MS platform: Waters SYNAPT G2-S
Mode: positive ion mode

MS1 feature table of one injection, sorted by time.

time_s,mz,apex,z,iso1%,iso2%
834,129.103,1.2e2,-,-,-
834,122.081,1.2e2,-,-,-
835,446.131,1.3e2,-,-,-
836,226.178,2.1e2,-,-,-
836,140.002,2.0e2,-,-,-
836,388.392,1.4e2,-,-,-
836,139.122,1.2e2,-,-,-
837,136.932,2.6e2,-,-,-
837,150.112,1.5e2,-,-,-
837,688.199,1.2e2,-,-,-
839,375.092,2.8e2,-,-,-
839,335.340,1.2e2,-,-,-
840,359.121,3.5e2,-,-,-
840,227.110,1.7e2,-,-,-
840,170.093,1.5e2,-,-,-
841,138.054,2.2e2,-,-,-
841,230.139,2.1e2,-,-,-
841,268.297,2.0e2,-,-,-
841,182.188,1.7e2,-,-,-
841,763.221,1.6e2,-,-,-
842,346.306,2.3e2,-,-,-
842,144.102,2.0e2,-,-,-
842,217.154,1.6e2,-,-,-
842,175.117,1.4e2,-,-,-
842,127.072,1.2e2,-,-,-
843,375.096,3.6e2,-,-,-
843,761.228,2.5e2,-,-,-
843,348.324,2.5e2,-,-,-
843,241.270,2.4e2,-,-,-
843,170.127,2.3e2,-,-,-
843,199.179,1.8e2,-,-,-
843,326.374,1.7e2,-,-,-
843,402.094,1.5e2,-,-,-
843,423.199,1.3e2,-,-,-
843,693.171,1.3e2,-,-,-
844,429.233,2.3e2,-,-,-
844,413.265,1.8e2,-,-,-
844,752.225,1.4e2,-,-,-
846,234.179,1.8e2,-,-,-
846,187.126,1.7e2,-,-,-
846,195.122,1.2e2,-,-,-
847,275.207,1.5e2,-,-,-
848,156.064,4.3e2,-,-,-
848,281.049,3.2e2,-,-,-
848,129.102,1.5e2,-,-,-
848,459.194,1.4e2,-,-,-
849,161.980,2.7e2,-,-,-
849,614.481,1.5e2,-,-,-
850,368.423,1.2e2,-,-,-
851,537.163,1.7e2,-,-,-
851,503.105,1.3e2,-,-,-
851,675.561,1.2e2,-,-,-
851,829.645,1.2e2,-,-,-
852,156.067,2.0e2,-,-,-
852,149.023,1.9e2,-,-,-
853,171.148,3.2e2,-,-,-
853,429.238,2.3e2,-,-,-
853,341.016,2.2e2,-,-,-
854,399.249,1.3e2,-,-,-
854,814.639,1.3e2,-,-,-
854,843.701,1.2e2,-,-,-
855,355.068,3.1e2,-,-,-
855,789.632,2.4e2,1,46,-
855,815.645,2.1e2,-,-,-
855,209.168,1.6e2,-,-,-
855,356.069,1.6e2,-,-,-
856,487.507,2.2e2,-,-,-
856,138.055,1.5e2,-,-,-
856,839.645,1.4e2,-,-,-
858,808.747,1.3e2,-,-,-
859,768.702,1.9e2,-,-,-
859,827.646,1.7e2,-,-,-
859,766.686,1.4e2,-,-,-
859,665.575,1.3e2,-,-,-
859,523.464,1.2e2,-,-,-
859,787.616,1.2e2,-,-,-
860,542.561,2.1e2,-,-,-
860,806.720,1.8e2,-,-,-
860,693.179,1.7e2,1,54,-
860,173.077,1.5e2,-,-,-
860,803.654,1.3e2,-,-,-
860,792.713,1.3e2,-,-,-
860,429.085,1.2e2,-,-,-
860,813.637,1.2e2,-,-,-
861,762.215,3.2e2,-,-,-
861,794.719,2.4e2,1,55,-
861,834.742,1.7e2,-,-,-
861,668.615,1.3e2,-,-,-
862,843.674,2.8e2,1,66,-
862,182.190,2.8e2,-,-,-
862,841.661,2.3e2,1,70,-
862,143.032,2.3e2,-,-,-
863,760.205,3.9e2,-,-,-
863,831.671,3.1e2,-,-,-
863,829.658,2.9e2,-,-,-
863,808.733,2.7e2,-,-,-
863,549.484,1.9e2,-,-,-
863,175.131,1.6e2,-,-,-
863,150.111,1.2e2,-,-,-
864,817.658,2.8e2,-,-,-
864,815.654,1.9e2,-,-,-
864,816.646,1.4e2,-,-,-
865,848.768,2.4e2,-,-,-
865,835.752,1.5e2,-,-,-
865,846.751,1.2e2,-,-,-
866,841.671,2.5e2,1,66,-
866,836.757,2.5e2,-,-,-
866,820.735,1.7e2,-,-,-
866,809.737,1.7e2,-,-,-
867,845.695,3.0e2,-,-,-
867,780.691,1.3e2,-,-,-
868,834.751,2.1e2,-,-,-
868,688.193,2.0e2,-,-,-
868,818.664,1.8e2,-,-,-
868,836.775,1.7e2,-,-,-
868,752.223,1.5e2,-,-,-
869,822.745,2.9e2,-,-,-
869,796.732,2.5e2,1,64,-
869,160.900,1.8e2,-,-,-
869,668.617,1.5e2,-,-,-
869,830.670,1.5e2,-,-,-
869,799.238,1.5e2,-,-,-
869,838.771,1.3e2,-,-,-
869,189.112,1.2e2,-,-,-
870,537.159,2.3e2,-,-,-
870,849.765,1.7e2,-,-,-
870,551.503,1.5e2,-,-,-
870,111.090,1.5e2,-,-,-
871,845.687,2.6e2,-,-,-
871,817.678,1.2e2,-,-,-
871,217.100,1.2e2,-,-,-
873,570.598,2.2e2,-,-,-
873,796.722,1.8e2,-,-,-
873,823.757,1.8e2,-,-,-
873,832.688,1.6e2,-,-,-
874,834.223,3.7e2,1,65,-
874,522.593,3.3e2,-,-,-
874,836.234,2.5e2,-,-,-
874,782.720,2.3e2,-,-,-
874,230.247,2.2e2,-,-,-
874,811.754,1.9e2,-,-,-
874,212.234,1.6e2,-,-,-
874,844.672,1.5e2,-,-,-
875,687.193,4.2e2,-,-,-
875,843.683,2.4e2,-,-,-
875,752.233,2.2e2,-,-,-
875,522.584,1.5e2,-,-,-
875,846.694,1.4e2,-,-,-
876,833.224,3.7e2,-,-,-
876,751.217,3.1e2,-,-,-
876,552.630,2.3e2,-,-,-
876,258.278,2.2e2,-,-,-
876,824.769,2.2e2,-,-,-
876,355.284,2.0e2,-,-,-
876,796.741,1.9e2,-,-,-
876,817.667,1.9e2,-,-,-
876,838.780,1.8e2,-,-,-
876,848.777,1.4e2,-,-,-
877,822.755,2.3e2,-,-,-
877,848.761,1.8e2,-,-,-
877,189.113,1.4e2,-,-,-
877,815.702,1.2e2,-,-,-
877,413.262,1.2e2,-,-,-
878,166.097,1.5e2,-,-,-
879,810.746,2.7e2,-,-,-
879,752.224,2.4e2,-,-,-
879,375.214,1.7e2,-,-,-
879,838.770,1.5e2,-,-,-
879,551.497,1.5e2,-,-,-
879,538.161,1.4e2,-,-,-
879,170.096,1.3e2,-,-,-
880,612.172,3.6e2,-,-,-
880,824.754,2.1e2,-,-,-
880,423.197,2.0e2,-,-,-
880,139.122,1.7e2,-,-,-
880,844.686,1.3e2,-,-,-
881,354.283,3.5e2,-,-,-
881,731.128,2.6e2,-,-,-
881,810.759,1.5e2,-,-,-
881,239.148,1.3e2,-,-,-
882,170.080,1.5e2,-,-,-
883,230.139,2.6e2,-,-,-
883,429.239,2.3e2,-,-,-
883,130.159,1.3e2,-,-,-
883,308.184,1.2e2,-,-,-
884,751.229,4.5e2,-,-,-
884,799.249,2.6e2,-,-,-
884,762.225,1.8e2,-,-,-
884,149.024,1.8e2,-,-,-
885,139.914,2.1e2,-,-,-
885,762.207,1.7e2,-,-,-
885,401.215,1.5e2,-,-,-
885,460.474,1.4e2,-,-,-
885,388.387,1.2e2,-,-,-
886,181.168,2.0e2,-,-,-
886,399.242,1.6e2,-,-,-
886,376.357,1.3e2,-,-,-
886,614.479,1.2e2,-,-,-
887,693.173,3.4e2,-,-,-
887,375.208,2.0e2,-,-,-
